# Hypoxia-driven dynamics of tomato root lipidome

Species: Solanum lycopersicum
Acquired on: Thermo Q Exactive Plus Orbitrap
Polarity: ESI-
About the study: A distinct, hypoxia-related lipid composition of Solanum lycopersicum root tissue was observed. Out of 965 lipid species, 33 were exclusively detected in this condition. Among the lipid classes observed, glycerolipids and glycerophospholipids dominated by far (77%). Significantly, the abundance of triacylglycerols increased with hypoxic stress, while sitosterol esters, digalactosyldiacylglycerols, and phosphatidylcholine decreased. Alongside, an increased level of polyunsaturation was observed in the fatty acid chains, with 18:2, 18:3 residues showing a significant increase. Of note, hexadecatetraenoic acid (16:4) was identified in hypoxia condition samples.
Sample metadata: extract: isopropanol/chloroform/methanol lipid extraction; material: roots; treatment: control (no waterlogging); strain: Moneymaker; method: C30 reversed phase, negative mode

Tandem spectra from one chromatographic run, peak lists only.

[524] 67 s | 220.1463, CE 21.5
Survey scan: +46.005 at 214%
Major (15-100%) at m/z 220.1464.
Minor (0-15%) at m/z 69.0330 71.0487 121.0282 134.0360 147.0075 149.0961 158.8845 177.0909 187.8878 188.8873.

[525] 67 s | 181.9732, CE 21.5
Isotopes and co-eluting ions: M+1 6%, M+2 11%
Major (15-100%) at m/z 70.0988 112.9843 134.0057 150.0007 181.9730.
Minor (0-15%) at m/z 70.0945 115.9190 129.0836 130.1140 139.1122.

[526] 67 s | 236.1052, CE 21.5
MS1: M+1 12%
Major (15-100%) at m/z 236.1052.
Minor (0-15%) at m/z 192.1156 218.0933 221.1499.

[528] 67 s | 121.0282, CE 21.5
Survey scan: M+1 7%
Major (15-100%) at m/z 121.0281.
Minor (0-15%) at m/z 71.1129.

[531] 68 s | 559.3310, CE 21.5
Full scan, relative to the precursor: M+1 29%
Major (15-100%) at m/z 265.1478.

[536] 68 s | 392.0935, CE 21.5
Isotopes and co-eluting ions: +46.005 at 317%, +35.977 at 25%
Major (15-100%) at m/z 70.0450 99.9243 116.9271 171.9457 320.0732 392.0932.
Minor (0-15%) at m/z 96.9585 100.9322 115.9194 127.9556 128.0340 142.9429 355.9583 356.0943.

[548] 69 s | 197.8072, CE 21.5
Major (15-100%) at m/z 162.8380 197.8073.
Minor (0-15%) at m/z 160.8410.

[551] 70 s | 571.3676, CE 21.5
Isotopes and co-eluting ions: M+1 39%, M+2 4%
Major (15-100%) at m/z 191.0553 277.1842.
Minor (0-15%) at m/z 265.1473 379.1915.

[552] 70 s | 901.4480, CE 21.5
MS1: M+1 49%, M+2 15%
Major (15-100%) at m/z 265.1479.

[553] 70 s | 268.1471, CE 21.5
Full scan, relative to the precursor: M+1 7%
Major (15-100%) at m/z 268.1465.
Minor (0-15%) at m/z 59.0120 98.9543 101.0595 102.0620 141.0909 142.0944 221.8430 222.1562 223.1686 224.1735 250.1517.

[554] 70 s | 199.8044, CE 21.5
Major (15-100%) at m/z 162.8381 199.8043.
Minor (0-15%) at m/z 155.8920 164.8351.

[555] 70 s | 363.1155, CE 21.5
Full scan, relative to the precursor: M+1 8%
Major (15-100%) at m/z 96.9587 265.1480.
Minor (0-15%) at m/z 69.8928 69.8967.

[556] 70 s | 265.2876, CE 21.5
Major (15-100%) at m/z 96.9582 265.2878.

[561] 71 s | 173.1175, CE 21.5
Major (15-100%) at m/z 99.9245 111.0803 115.9193 116.9271 127.1115 129.8781 136.8904 173.1173.
Minor (0-15%) at m/z 59.0122 99.0070 128.8784 135.8939 136.8616 137.8907.

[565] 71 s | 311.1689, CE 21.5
Major (15-100%) at m/z 171.1017 311.1684.
Minor (0-15%) at m/z 139.1115 163.8394 183.1015 185.1171 201.1126 211.1328 265.1472 267.1960 275.2021 293.1783 293.2123.

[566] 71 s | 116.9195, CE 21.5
Major (15-100%) at m/z 99.9243 116.9195.
Minor (0-15%) at m/z 100.9246.

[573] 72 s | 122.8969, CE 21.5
Major (15-100%) at m/z 70.4118.
Minor (0-15%) at m/z 109.7476.

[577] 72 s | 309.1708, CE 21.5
Major (15-100%) at m/z 137.0960 171.1017 291.1967 309.1734.
Minor (0-15%) at m/z 69.9560 99.0074 155.1065 179.1071 193.1230 201.1129 209.1542 219.1751 265.2169 273.1866.

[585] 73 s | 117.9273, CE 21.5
Major (15-100%) at m/z 99.9243 117.9272.
Minor (0-15%) at m/z 100.9244 101.9227.

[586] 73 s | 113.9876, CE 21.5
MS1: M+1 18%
Major (15-100%) at m/z 68.9942 69.9976 97.9300 113.9874.

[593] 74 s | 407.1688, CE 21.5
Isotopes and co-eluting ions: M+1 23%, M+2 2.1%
Major (15-100%) at m/z 112.9842.
Minor (0-15%) at m/z 68.9942.

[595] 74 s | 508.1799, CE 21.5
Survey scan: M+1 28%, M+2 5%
Major (15-100%) at m/z 112.9842.
Minor (0-15%) at m/z 68.9942.

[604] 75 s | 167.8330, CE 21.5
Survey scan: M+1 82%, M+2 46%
Major (15-100%) at m/z 132.8666 167.8336.
Minor (0-15%) at m/z 132.8989.

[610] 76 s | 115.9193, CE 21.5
Major (15-100%) at m/z 115.9193.
Minor (0-15%) at m/z 99.9243.

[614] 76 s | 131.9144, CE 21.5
Major (15-100%) at m/z 99.9244 115.9193.
Minor (0-15%) at m/z 100.9323.

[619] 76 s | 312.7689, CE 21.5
Major (15-100%) at m/z 163.8392.
Minor (0-15%) at m/z 91.0205 171.1021 172.1051 173.8675 267.1596 268.7798 294.2150.

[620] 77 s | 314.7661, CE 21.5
Major (15-100%) at m/z 165.8363.
Minor (0-15%) at m/z 91.0206 175.8657 269.0036.

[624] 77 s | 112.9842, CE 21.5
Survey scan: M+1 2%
Major (15-100%) at m/z 68.9942.
Minor (0-15%) at m/z 112.9842.

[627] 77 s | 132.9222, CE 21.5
Major (15-100%) at m/z 115.9193 132.9221.
Minor (0-15%) at m/z 100.9321 116.9195.

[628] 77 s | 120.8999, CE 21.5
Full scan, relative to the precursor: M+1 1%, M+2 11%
Major (15-100%) at m/z 81.0612 120.9000.

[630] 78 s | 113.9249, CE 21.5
Major (15-100%) at m/z 68.9942 69.9976 113.9249.
Minor (0-15%) at m/z 97.9298.

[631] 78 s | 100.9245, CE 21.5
Major (15-100%) at m/z 100.9245.
Minor (0-15%) at m/z 55.0016.

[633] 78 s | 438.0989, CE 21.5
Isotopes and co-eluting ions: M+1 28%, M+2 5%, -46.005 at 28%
Major (15-100%) at m/z 71.0099 99.9243 100.9321 115.9192 116.9273 144.9223 358.0896 393.1003.
Minor (0-15%) at m/z 60.0589 169.9502 171.9474 171.9685 274.1853.

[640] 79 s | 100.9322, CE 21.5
Major (15-100%) at m/z 100.9321.
Minor (0-15%) at m/z 69.6448 97.2671.

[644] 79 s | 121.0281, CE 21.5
Major (15-100%) at m/z 121.0282.
Minor (0-15%) at m/z 77.0048 77.0681.

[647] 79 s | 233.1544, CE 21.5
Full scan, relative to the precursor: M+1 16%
Major (15-100%) at m/z 233.1542.
Minor (0-15%) at m/z 64.0519 99.9236 99.9485 188.9423.

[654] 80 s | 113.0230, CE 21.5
Major (15-100%) at m/z 68.9942.

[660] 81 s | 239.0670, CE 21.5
Major (15-100%) at m/z 195.1384 239.0671.
Minor (0-15%) at m/z 101.0593 116.0671 154.0624 167.1430 182.0578 195.1751 223.0280.

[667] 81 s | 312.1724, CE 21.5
Major (15-100%) at m/z 312.1719.
Minor (0-15%) at m/z 74.9347 163.8394 171.1020 172.1051 294.2155.

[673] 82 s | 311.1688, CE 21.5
Major (15-100%) at m/z 171.1017 311.1685.
Minor (0-15%) at m/z 87.0070 139.1115 154.1570 157.0200 183.0122 185.1173 201.1125 275.2019 277.7353 293.2124.

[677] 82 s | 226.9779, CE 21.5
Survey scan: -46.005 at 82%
Major (15-100%) at m/z 112.9841.
Minor (0-15%) at m/z 68.9943 89.1267 168.0193.

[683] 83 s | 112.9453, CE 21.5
Major (15-100%) at m/z 68.9942.

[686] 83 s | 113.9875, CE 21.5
Major (15-100%) at m/z 68.9942 69.9976 97.9301 113.9878.
Minor (0-15%) at m/z 69.0954 69.9169.

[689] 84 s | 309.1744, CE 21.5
Major (15-100%) at m/z 171.1016 291.1971 309.1738.
Minor (0-15%) at m/z 137.0960 155.1067 185.1170 186.9285 193.1228 209.1181 233.1537 265.2177.

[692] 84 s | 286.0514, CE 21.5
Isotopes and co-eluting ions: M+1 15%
Major (15-100%) at m/z 99.9242 115.9191 116.9271 242.0616 260.0715.
Minor (0-15%) at m/z 130.9170 257.0484 286.0511.

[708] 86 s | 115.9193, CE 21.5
Major (15-100%) at m/z 115.9193.
Minor (0-15%) at m/z 99.9243.

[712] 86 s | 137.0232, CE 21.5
Major (15-100%) at m/z 93.0329 93.0443 137.0231.
Minor (0-15%) at m/z 112.1423.

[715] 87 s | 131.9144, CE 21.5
Major (15-100%) at m/z 99.9244 115.9193.
Minor (0-15%) at m/z 100.9321.

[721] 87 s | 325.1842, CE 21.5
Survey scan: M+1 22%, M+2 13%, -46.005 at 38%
Major (15-100%) at m/z 325.1821.
Minor (0-15%) at m/z 53.0006 131.8756 307.1906.

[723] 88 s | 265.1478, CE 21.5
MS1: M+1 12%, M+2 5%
Major (15-100%) at m/z 265.1479.
Minor (0-15%) at m/z 96.9585.

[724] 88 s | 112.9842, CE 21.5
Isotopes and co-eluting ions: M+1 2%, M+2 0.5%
Major (15-100%) at m/z 68.9942.
Minor (0-15%) at m/z 112.9842.

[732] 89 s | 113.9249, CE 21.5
Major (15-100%) at m/z 68.9942 69.9976 113.9248.
Minor (0-15%) at m/z 54.9198 55.9583 97.9298.

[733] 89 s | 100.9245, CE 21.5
Major (15-100%) at m/z 100.9245.
Minor (0-15%) at m/z 69.9422 97.9353.

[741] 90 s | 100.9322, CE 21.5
Major (15-100%) at m/z 100.9321.
Minor (0-15%) at m/z 83.9291.

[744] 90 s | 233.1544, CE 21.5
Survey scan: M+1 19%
Major (15-100%) at m/z 233.1544.
Minor (0-15%) at m/z 70.1001.

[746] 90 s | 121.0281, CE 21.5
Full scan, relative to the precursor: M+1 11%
Major (15-100%) at m/z 69.6736 121.0281.
Minor (0-15%) at m/z 53.8311 97.2667 114.3760.

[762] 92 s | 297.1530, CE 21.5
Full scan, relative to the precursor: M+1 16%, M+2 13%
Major (15-100%) at m/z 297.1529.
Minor (0-15%) at m/z 64.0177 185.1308 237.9997.

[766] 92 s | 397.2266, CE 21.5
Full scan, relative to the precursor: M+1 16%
Major (15-100%) at m/z 70.4582 397.2264.
Minor (0-15%) at m/z 60.7994 68.1160 107.2389 139.8732 289.6008.

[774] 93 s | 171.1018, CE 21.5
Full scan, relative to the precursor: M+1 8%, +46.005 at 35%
Major (15-100%) at m/z 115.9193 127.0753 171.1016.
Minor (0-15%) at m/z 99.1014 99.9244 113.9243 127.1116 127.9555.

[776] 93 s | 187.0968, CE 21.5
Major (15-100%) at m/z 97.9297 98.9379 99.9242 113.9250 125.0957 142.9281 187.0969.
Minor (0-15%) at m/z 58.0145 100.9324 115.9195 134.1727 143.8978 158.8924 159.8924.

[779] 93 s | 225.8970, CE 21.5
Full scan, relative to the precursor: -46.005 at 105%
Major (15-100%) at m/z 67.6019 71.1199 71.1242 107.6485 123.9008 141.9117 210.0524.

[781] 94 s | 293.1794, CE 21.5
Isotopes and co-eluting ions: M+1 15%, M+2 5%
Major (15-100%) at m/z 293.1794.
Minor (0-15%) at m/z 96.9594.

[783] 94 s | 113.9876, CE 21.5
Major (15-100%) at m/z 68.9942 69.9976 97.9296.
Minor (0-15%) at m/z 58.0473 113.9874.

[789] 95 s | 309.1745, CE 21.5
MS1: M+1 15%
Major (15-100%) at m/z 309.1749.
Minor (0-15%) at m/z 51.9758 100.9498 100.9577 162.9142 171.1020 183.1385 185.1184 252.9273 255.8217 291.1976.

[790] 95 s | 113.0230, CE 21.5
Major (15-100%) at m/z 68.9942.

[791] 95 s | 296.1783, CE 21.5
Major (15-100%) at m/z 296.1793.
Minor (0-15%) at m/z 65.9512 91.0603 232.9658 278.2201.

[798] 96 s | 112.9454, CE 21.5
Major (15-100%) at m/z 68.9942.

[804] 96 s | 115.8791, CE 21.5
Major (15-100%) at m/z 99.9243.
Minor (0-15%) at m/z 115.8811.

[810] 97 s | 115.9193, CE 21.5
Major (15-100%) at m/z 115.9193.
Minor (0-15%) at m/z 71.1443 99.9243.

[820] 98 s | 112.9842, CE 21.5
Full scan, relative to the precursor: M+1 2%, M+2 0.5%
Major (15-100%) at m/z 68.9942.
Minor (0-15%) at m/z 112.9842.

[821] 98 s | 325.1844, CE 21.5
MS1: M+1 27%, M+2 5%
Major (15-100%) at m/z 325.1841.
Minor (0-15%) at m/z 125.1383 175.8651 183.0122.

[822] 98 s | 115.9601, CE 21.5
Major (15-100%) at m/z 99.9243.

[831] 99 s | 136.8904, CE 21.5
Major (15-100%) at m/z 136.8905.
Minor (0-15%) at m/z 74.9298 81.0551 93.0330 93.0445 94.0545.

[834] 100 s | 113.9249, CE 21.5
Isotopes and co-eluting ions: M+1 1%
Major (15-100%) at m/z 68.9943 69.9976 113.9249.
Minor (0-15%) at m/z 63.0877 84.8664 97.9300 108.9127.

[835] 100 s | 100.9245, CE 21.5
Major (15-100%) at m/z 100.9245.
Minor (0-15%) at m/z 71.0088 71.0129 78.0888 83.9292.

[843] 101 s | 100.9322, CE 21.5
Major (15-100%) at m/z 99.9243 100.9245 100.9321.
Minor (0-15%) at m/z 100.9552 100.9645.

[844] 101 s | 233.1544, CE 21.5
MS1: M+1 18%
Major (15-100%) at m/z 233.1543.
Minor (0-15%) at m/z 132.8493 135.1656 188.9418.

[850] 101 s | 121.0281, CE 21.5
Major (15-100%) at m/z 69.6449 121.0282.
Minor (0-15%) at m/z 76.2593 77.3808 82.7831 97.2663.

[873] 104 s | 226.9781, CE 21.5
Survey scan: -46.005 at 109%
Major (15-100%) at m/z 70.5610 112.9843.
Minor (0-15%) at m/z 59.3075 67.2354 68.9943 78.3602 82.8470 89.7318 104.5599 166.7707.

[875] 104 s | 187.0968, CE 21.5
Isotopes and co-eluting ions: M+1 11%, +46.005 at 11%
Major (15-100%) at m/z 98.9377 99.9243 113.9249 125.0959 187.0968.
Minor (0-15%) at m/z 97.9298 115.9193 116.9274 142.9270 143.8978 158.8920 159.8926.

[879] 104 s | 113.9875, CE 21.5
Major (15-100%) at m/z 68.9942 69.9976 97.9298 113.9876.
Minor (0-15%) at m/z 64.9395 79.8832 94.9073.

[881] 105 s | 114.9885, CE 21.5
Major (15-100%) at m/z 99.9243.
Minor (0-15%) at m/z 68.9941 97.9298.

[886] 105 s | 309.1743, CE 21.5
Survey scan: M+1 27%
Major (15-100%) at m/z 70.3632 309.1744.
Minor (0-15%) at m/z 50.8778 52.8428 57.2351 62.7131 62.8368 63.0865 67.2340 71.4924 93.3062 105.5922 117.2348 148.5107.

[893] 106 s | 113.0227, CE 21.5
Major (15-100%) at m/z 68.9942.

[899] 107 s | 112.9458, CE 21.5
Major (15-100%) at m/z 68.9942.

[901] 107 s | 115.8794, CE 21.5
Major (15-100%) at m/z 69.8821 99.9243.
Minor (0-15%) at m/z 69.8864 115.8770.

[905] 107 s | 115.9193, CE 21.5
Major (15-100%) at m/z 115.9193.
Minor (0-15%) at m/z 99.9243.

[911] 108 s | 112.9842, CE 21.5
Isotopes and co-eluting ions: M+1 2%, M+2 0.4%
Major (15-100%) at m/z 68.9942.
Minor (0-15%) at m/z 112.9842.

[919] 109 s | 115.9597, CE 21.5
Major (15-100%) at m/z 99.9243.

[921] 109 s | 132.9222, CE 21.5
Major (15-100%) at m/z 115.9193 132.9221.
Minor (0-15%) at m/z 100.9320 116.9197.

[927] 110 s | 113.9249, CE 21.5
Major (15-100%) at m/z 68.9942 69.9976 113.9249.
Minor (0-15%) at m/z 97.9297.
